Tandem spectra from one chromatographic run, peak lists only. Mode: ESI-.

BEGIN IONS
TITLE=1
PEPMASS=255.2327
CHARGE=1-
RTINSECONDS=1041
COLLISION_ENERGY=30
255.2325 100
87.0085 1
END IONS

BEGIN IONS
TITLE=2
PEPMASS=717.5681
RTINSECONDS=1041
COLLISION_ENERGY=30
269.2496 100
657.6116 56
255.2350 37
158.9757 25
389.2561 24
189.9740 24
101.0148 22
END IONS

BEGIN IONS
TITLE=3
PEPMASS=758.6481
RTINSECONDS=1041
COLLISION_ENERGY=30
281.2485 100
295.2653 25
654.6038 10
124.0132 10
82.0050 9
190.0498 9
348.3844 9
244.1504 8
100.8762 8
END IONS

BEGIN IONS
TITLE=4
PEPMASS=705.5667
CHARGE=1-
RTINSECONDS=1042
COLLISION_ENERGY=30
100.9339 100
158.9755 62
104.1336 45
433.2220 40
144.9247 40
END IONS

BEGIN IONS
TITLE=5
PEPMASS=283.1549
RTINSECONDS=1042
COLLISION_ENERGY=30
201.0250 100
END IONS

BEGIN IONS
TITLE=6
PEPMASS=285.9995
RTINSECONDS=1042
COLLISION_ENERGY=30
59.0138 100
178.9710 21
258.9229 20
END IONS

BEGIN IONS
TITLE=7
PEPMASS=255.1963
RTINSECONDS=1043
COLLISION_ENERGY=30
255.2325 100
255.1978 10
255.2586 2
END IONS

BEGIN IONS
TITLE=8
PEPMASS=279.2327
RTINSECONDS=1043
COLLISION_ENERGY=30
279.2324 100
55.6753 9
END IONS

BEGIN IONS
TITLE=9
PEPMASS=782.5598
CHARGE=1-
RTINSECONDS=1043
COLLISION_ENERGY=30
100.9335 100
158.9754 61
305.2484 18
448.7380 12
102.8882 11
END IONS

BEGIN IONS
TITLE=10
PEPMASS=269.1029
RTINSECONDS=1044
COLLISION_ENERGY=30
146.9432 100
END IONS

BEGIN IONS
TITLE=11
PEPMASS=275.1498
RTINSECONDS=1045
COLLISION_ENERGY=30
275.1531 100
87.0086 53
59.0138 41
143.0715 36
175.2039 31
57.0347 31
139.9562 31
END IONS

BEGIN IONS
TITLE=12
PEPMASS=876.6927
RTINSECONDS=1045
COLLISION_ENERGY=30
168.0434 100
816.6721 92
802.6505 86
100.9332 51
109.0134 46
91.8872 40
END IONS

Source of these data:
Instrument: Thermo Orbitrap ID-X Tribrid
Method: negative mode lipidomics, C18
Run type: pooled QC
Sample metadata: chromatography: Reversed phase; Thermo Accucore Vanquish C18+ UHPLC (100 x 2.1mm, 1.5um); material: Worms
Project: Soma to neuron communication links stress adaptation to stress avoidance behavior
